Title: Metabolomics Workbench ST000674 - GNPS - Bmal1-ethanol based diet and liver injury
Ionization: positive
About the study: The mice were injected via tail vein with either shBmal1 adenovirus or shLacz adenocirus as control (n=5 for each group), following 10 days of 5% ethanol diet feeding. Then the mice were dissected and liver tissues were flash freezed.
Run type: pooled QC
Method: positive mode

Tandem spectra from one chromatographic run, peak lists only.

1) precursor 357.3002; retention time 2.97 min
m/z | RelativeIntensity
--- | ---
69.074 | 21
121.098 | 12
135.113 | 17
167.139 | 11
247.246 | 63
265.250 | 29
268.004 | 10
268.994 | 10
283.257 | 21
339.288 | 100

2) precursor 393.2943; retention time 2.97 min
m/z | RelativeIntensity
--- | ---
84.081 | 1
149.025 | 3
150.028 | 15
151.033 | 4
281.170 | 10
333.088 | 8
393.296 | 100

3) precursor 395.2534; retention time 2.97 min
m/z | RelativeIntensity
--- | ---
274.947 | 4
321.202 | 6
321.220 | 12
334.957 | 4
335.222 | 11
395.253 | 100

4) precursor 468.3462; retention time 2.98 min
m/z | RelativeIntensity
--- | ---
133.084 | 5
173.023 | 4
283.174 | 22
296.327 | 4
327.320 | 6
425.305 | 13
450.333 | 20
451.353 | 5
451.373 | 4
468.341 | 100

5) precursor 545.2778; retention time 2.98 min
m/z | RelativeIntensity
--- | ---
165.029 | 5
183.041 | 15
229.002 | 40
379.106 | 14
435.168 | 100
485.111 | 11
545.277 | 32

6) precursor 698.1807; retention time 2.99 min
m/z | RelativeIntensity
--- | ---
521.139 | 12
594.162 | 15
638.155 | 100
656.172 | 6
698.178 | 46

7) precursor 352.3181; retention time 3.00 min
m/z | RelativeIntensity
--- | ---
59.069 | 7
74.096 | 15
127.095 | 7
133.063 | 7
269.115 | 5
279.093 | 100
293.173 | 15
293.207 | 5
335.269 | 16
335.284 | 27

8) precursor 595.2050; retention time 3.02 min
m/z | RelativeIntensity
--- | ---
59.063 | 57
59.069 | 11
479.210 | 38
488.051 | 39
533.215 | 30
551.136 | 31
595.203 | 100

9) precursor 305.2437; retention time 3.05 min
m/z | RelativeIntensity
--- | ---
59.063 | 1
113.059 | 7
114.062 | 4
114.071 | 2
305.242 | 100

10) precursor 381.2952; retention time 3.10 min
m/z | RelativeIntensity
--- | ---
321.205 | 18
323.229 | 100
339.168 | 5
364.236 | 10

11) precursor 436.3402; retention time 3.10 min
m/z | RelativeIntensity
--- | ---
149.024 | 13
383.259 | 7
391.291 | 14
401.354 | 11
436.338 | 100

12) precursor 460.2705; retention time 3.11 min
m/z | RelativeIntensity
--- | ---
119.087 | 20
135.082 | 4
281.148 | 13
415.212 | 50
460.266 | 100

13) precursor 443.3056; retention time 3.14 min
m/z | RelativeIntensity
--- | ---
309.209 | 15
323.226 | 100
341.233 | 4
383.247 | 16
383.279 | 7

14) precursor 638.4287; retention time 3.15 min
m/z | RelativeIntensity
--- | ---
59.063 | 15
363.172 | 1
419.233 | 2
526.184 | 2
582.255 | 3
593.366 | 3
603.155 | 1
621.278 | 2
621.307 | 10
638.427 | 100

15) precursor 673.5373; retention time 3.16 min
m/z | RelativeIntensity
--- | ---
329.242 | 100
367.282 | 15
389.264 | 5
613.500 | 4
673.534 | 51

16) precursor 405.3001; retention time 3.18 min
m/z | RelativeIntensity
--- | ---
59.063 | 1
105.068 | 2
323.230 | 4
327.295 | 7
345.211 | 1
388.183 | 2
388.199 | 2
405.297 | 100

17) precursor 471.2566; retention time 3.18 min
m/z | RelativeIntensity
--- | ---
110.106 | 2
323.229 | 3
327.292 | 1
328.297 | 17
413.263 | 4
436.291 | 17
471.254 | 100

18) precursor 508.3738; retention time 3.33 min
m/z | RelativeIntensity
--- | ---
88.114 | 25
118.124 | 4
349.232 | 6
367.332 | 4
445.368 | 5
448.210 | 7
467.349 | 17
491.322 | 5
491.341 | 8
508.371 | 100

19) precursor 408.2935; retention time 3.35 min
m/z | RelativeIntensity
--- | ---
81.072 | 8
109.100 | 6
121.101 | 6
136.042 | 16
149.023 | 89
167.034 | 14
279.161 | 6
349.242 | 12
391.284 | 50
408.293 | 100

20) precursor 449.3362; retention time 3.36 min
m/z | RelativeIntensity
--- | ---
59.064 | 47
151.078 | 6
328.962 | 3
366.199 | 6
367.286 | 7
403.380 | 3
449.335 | 100

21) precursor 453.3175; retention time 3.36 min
m/z | RelativeIntensity
--- | ---
333.267 | 20
393.274 | 3
393.306 | 4
418.340 | 1
453.315 | 100

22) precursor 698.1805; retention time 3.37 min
m/z | RelativeIntensity
--- | ---
521.139 | 12
594.168 | 19
638.157 | 100
656.165 | 9
698.175 | 55

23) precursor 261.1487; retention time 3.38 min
m/z | RelativeIntensity
--- | ---
98.977 | 100
99.979 | 17
140.003 | 30
141.005 | 40
158.999 | 16
159.029 | 11
160.002 | 11
160.036 | 27
201.062 | 24
201.100 | 18

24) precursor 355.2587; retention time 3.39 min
m/z | RelativeIntensity
--- | ---
59.065 | 6
91.052 | 2
266.995 | 5
295.198 | 2
355.256 | 100

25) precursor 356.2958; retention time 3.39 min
m/z | RelativeIntensity
--- | ---
75.029 | 10
100.109 | 8
161.102 | 6
227.119 | 8
249.187 | 12
297.274 | 25
308.296 | 11
321.306 | 7
339.325 | 21
356.298 | 100

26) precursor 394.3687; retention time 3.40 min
m/z | RelativeIntensity
--- | ---
133.086 | 9
149.024 | 8
150.026 | 10
151.029 | 11
195.123 | 10
334.270 | 6
335.290 | 17
377.255 | 5
377.328 | 26
394.364 | 100

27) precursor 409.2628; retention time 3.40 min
m/z | RelativeIntensity
--- | ---
81.071 | 6
137.043 | 6
149.023 | 48
150.025 | 29
167.036 | 12
168.036 | 8
279.159 | 6
349.239 | 100
349.283 | 7
392.289 | 50

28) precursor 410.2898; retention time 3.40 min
m/z | RelativeIntensity
--- | ---
149.021 | 15
149.035 | 6
150.022 | 26
151.028 | 6
169.035 | 4
349.242 | 9
350.245 | 29
375.274 | 9
393.294 | 42
410.291 | 100

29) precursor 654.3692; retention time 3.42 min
m/z | RelativeIntensity
--- | ---
581.263 | 10
637.312 | 100

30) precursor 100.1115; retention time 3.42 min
m/z | RelativeIntensity
--- | ---
55.058 | 98
83.088 | 81
83.118 | 5
100.115 | 100
